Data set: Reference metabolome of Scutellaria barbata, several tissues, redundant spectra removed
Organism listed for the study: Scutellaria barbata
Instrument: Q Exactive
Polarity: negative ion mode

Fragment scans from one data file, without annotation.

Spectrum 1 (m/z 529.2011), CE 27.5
**S >20%** 78.959 / 96.960 / 152.996
**M 5-20%** 471.348
**W <5%** 88.114 / 194.901 / 330.825 / 432.809 / 498.825

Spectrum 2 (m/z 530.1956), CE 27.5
**S >20%** 51.501 / 61.988 / 69.548 / 69.552 / 74.354 / 92.771 / 137.229 / 143.514

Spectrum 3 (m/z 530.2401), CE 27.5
**S >20%** 61.988 / 66.970 / 134.854 / 138.057 / 139.040 / 178.787 / 494.789 / 530.236

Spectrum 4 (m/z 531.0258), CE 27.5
**S >20%** 301.035 / 451.067
**M 5-20%** 111.009 / 139.004 / 327.160 / 531.025
**W <5%** 59.014 / 65.003 / 81.035 / 95.014 / 123.009 / 133.030 / 135.045 / 136.988 / 151.004 / 161.024 / 164.982 / 165.990 / 166.999 / 187.076 / 211.040 / 239.034 / 255.032 / 269.046 / 302.039 / 452.070

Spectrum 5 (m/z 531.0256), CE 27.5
**S >20%** 301.036 / 451.067
**M 5-20%** 111.009 / 139.004 / 302.039 / 531.024
**W <5%** 65.003 / 81.035 / 95.014 / 123.009 / 133.030 / 135.045 / 136.988 / 151.004 / 164.983 / 166.999 / 177.020 / 187.040 / 187.076 / 192.007 / 201.056 / 211.040 / 215.035 / 239.037 / 255.030 / 265.050 / 268.038 / 269.045 / 270.050 / 271.053 / 283.025 / 321.040 / 452.073

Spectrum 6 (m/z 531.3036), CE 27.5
**S >20%** 78.959 / 96.960 / 196.895 / 265.148
**M 5-20%** 178.885 / 179.892 / 180.900
**W <5%** 98.956 / 115.040 / 197.896 / 259.265 / 376.238 / 417.935 / 461.421

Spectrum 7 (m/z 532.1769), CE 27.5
**S >20%** 147.045 / 164.072 / 532.177
**M 5-20%** 72.009 / 154.978 / 440.112
**W <5%** 71.019 / 91.056 / 96.960 / 108.972 / 127.967 / 148.049 / 165.075 / 167.035 / 167.822 / 200.983 / 202.999 / 305.896 / 315.086

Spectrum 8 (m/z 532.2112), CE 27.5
**S >20%** 61.988 / 68.037 / 79.884 / 94.049 / 225.796 / 227.102 / 390.828 / 400.657

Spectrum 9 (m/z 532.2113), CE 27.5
**S >20%** 61.988 / 253.288 / 276.164

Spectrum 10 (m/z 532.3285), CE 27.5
**S >20%** 78.959 / 255.233 / 480.310
**M 5-20%** 62.057 / 152.996 / 188.003 / 224.069 / 256.237 / 257.240

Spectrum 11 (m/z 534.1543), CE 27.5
**S >20%** 69.066 / 69.070 / 269.045 / 270.051 / 270.077 / 280.060
**M 5-20%** 64.919 / 103.928 / 107.051 / 145.116 / 148.037 / 176.854 / 196.832 / 269.953 / 408.305 / 439.136

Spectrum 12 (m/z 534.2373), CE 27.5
**S >20%** 279.233 / 476.278
**M 5-20%** 78.959 / 534.236
**W <5%** 138.922 / 140.012 / 152.996 / 196.039 / 214.048 / 280.236 / 337.192 / 477.277

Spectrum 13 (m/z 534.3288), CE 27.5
**S >20%** 78.959 / 152.996 / 255.233
**M 5-20%** 196.894 / 197.895 / 253.093
**W <5%** 58.910 / 59.014 / 87.009 / 102.952 / 135.045 / 256.237 / 463.070

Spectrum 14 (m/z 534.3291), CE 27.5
**S >20%** 78.959 / 196.895 / 197.895 / 255.233
**M 5-20%** 61.988 / 152.996 / 178.885 / 180.901 / 181.901 / 253.094 / 534.325
**W <5%** 53.954 / 56.997 / 60.007 / 77.054 / 79.058 / 96.960 / 217.093 / 256.237 / 366.799 / 382.960

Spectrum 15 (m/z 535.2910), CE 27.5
**S >20%** 82.954
**W <5%** 59.014 / 66.959 / 71.014 / 80.917 / 89.025 / 101.025 / 162.033 / 177.056

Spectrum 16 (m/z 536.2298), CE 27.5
**S >20%** 52.900 / 56.000 / 59.014 / 67.918 / 78.959 / 119.949 / 121.117 / 152.997 / 259.126

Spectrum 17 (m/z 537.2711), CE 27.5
**S >20%** 59.014
**W <5%** 125.874

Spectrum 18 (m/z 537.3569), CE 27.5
**S >20%** 455.353 / 537.357
**M 5-20%** 456.355
**W <5%** 96.969 / 99.100 / 114.081 / 238.228 / 286.816 / 457.507

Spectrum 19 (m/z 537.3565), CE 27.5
**S >20%** 455.353 / 537.357
**M 5-20%** 456.358
**W <5%** 59.014 / 67.949 / 85.017 / 112.051 / 303.712 / 353.262 / 454.037

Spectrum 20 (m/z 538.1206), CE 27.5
**S >20%** 61.988
**W <5%** 59.014 / 111.009 / 112.988 / 171.045 / 220.077 / 232.076 / 241.051 / 268.062 / 314.075 / 316.082 / 333.209 / 334.212 / 376.096 / 380.128 / 422.140 / 450.136 / 466.134 / 494.125 / 538.117

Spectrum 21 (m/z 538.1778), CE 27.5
**S >20%** 61.988
**W <5%** 69.123

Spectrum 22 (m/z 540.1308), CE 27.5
**S >20%** 136.004 / 163.999 / 268.062
**M 5-20%** 65.003 / 96.009 / 269.043 / 271.061
**W <5%** 59.014 / 64.019 / 65.998 / 68.998 / 108.009 / 111.008 / 120.009 / 124.017 / 136.988 / 139.004 / 152.012 / 164.983 / 171.045 / 198.057 / 224.072 / 226.051 / 240.066 / 242.082 / 243.067 / 269.067 / 270.077 / 298.073 / 326.067

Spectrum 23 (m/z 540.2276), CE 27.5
**S >20%** 59.014 / 540.227
**W <5%** 96.960 / 115.022 / 453.194

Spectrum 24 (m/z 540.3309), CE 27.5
**S >20%** 61.988 / 540.330
**M 5-20%** 269.046 / 455.353 / 456.356
**W <5%** 65.003 / 78.959 / 96.960 / 136.988 / 164.983 / 255.232 / 270.080 / 271.061 / 298.072 / 458.362 / 483.271

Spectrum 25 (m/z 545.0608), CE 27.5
**S >20%** 96.960
**M 5-20%** 98.956 / 116.929
**W <5%** 79.957 / 99.926 / 100.934 / 115.921 / 258.955 / 269.046 / 368.971

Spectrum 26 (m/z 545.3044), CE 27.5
**S >20%** 61.988 / 64.077 / 71.014 / 78.959 / 115.040 / 121.029 / 135.045 / 157.866 / 193.907 / 196.895 / 325.183

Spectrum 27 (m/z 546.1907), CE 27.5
**S >20%** 69.228 / 192.589
**M 5-20%** 51.732 / 58.129 / 85.445 / 135.309 / 142.075 / 364.503

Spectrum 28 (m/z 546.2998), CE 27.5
**S >20%** 61.988 / 90.923 / 115.921 / 122.025 / 526.577

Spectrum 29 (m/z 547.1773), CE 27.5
**S >20%** 78.959 / 99.926 / 116.929 / 178.884 / 179.892 / 180.900 / 193.908 / 194.916 / 196.895 / 547.177
**M 5-20%** 100.934 / 110.985 / 115.921 / 163.897 / 164.905 / 164.996 / 167.012 / 181.908 / 210.911 / 248.927 / 250.942 / 266.936 / 279.232 / 529.166 / 543.145
**W <5%** 61.988 / 71.014 / 150.980 / 235.918 / 236.925 / 249.934 / 252.921 / 267.943 / 379.159 / 440.017 / 499.157

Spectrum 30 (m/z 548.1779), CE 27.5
**S >20%** 61.988
**W <5%** 59.014 / 187.078 / 311.224 / 344.160

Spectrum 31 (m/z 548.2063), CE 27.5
**S >20%** 121.030 / 165.019
**M 5-20%** 59.014 / 61.988 / 122.025 / 136.040 / 273.150
**W <5%** 55.084 / 77.040 / 89.101 / 120.956 / 150.055 / 163.076 / 173.873 / 181.066 / 207.045 / 225.056 / 246.232 / 329.993 / 548.203

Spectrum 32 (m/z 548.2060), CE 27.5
**S >20%** 60.936 / 100.029 / 147.084 / 178.164 / 225.875 / 267.318 / 360.063 / 519.455

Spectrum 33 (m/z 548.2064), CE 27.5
**S >20%** 122.025 / 452.208
**M 5-20%** 61.988 / 113.024 / 329.172
**W <5%** 65.053 / 133.016 / 157.844 / 216.173 / 377.049 / 453.215

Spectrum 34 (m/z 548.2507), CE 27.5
**S >20%** 61.988 / 72.062 / 81.890 / 118.044 / 144.904 / 264.887 / 312.056

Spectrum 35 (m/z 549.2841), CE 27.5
**S >20%** 69.103 / 267.234 / 269.045 / 277.217
**M 5-20%** 54.900 / 57.029 / 112.044 / 123.131

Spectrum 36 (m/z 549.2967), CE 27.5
**S >20%** 96.960
**W <5%** 69.058 / 78.959 / 79.957

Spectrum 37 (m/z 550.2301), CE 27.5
**S >20%** 61.988 / 122.025
**M 5-20%** 59.014 / 69.089 / 69.093
**W <5%** 78.960 / 91.098 / 99.045 / 137.065 / 246.119 / 548.298

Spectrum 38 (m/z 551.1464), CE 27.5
**S >20%** 401.114 / 427.094 / 445.104 / 551.147
**M 5-20%** 87.009 / 171.045 / 187.051 / 211.051 / 297.052 / 383.104 / 446.107
**W <5%** 65.003 / 119.025 / 147.057 / 159.057 / 167.062 / 169.066 / 183.056 / 185.072 / 195.044 / 209.072 / 223.051 / 225.068 / 229.062 / 235.050 / 243.066 / 251.046 / 255.040 / 271.061 / 279.041 / 341.092 / 359.104 / 402.118 / 428.096 / 533.136

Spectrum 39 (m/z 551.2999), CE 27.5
**S >20%** 59.014 / 61.988 / 78.959 / 96.960 / 177.092 / 183.013 / 217.881 / 280.908 / 420.439 / 469.161

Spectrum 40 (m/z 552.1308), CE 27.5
**S >20%** 269.046 / 270.077
**M 5-20%** 242.082 / 270.049 / 552.132
**W <5%** 65.003 / 95.014 / 110.025 / 123.033 / 134.025 / 135.033 / 136.004 / 136.988 / 138.020 / 139.004 / 141.071 / 151.004 / 151.028 / 164.983 / 169.066 / 171.045 / 195.045 / 197.062 / 223.040 / 225.056 / 241.050 / 243.066 / 251.035 / 253.050 / 271.061 / 271.084 / 280.062 / 281.044
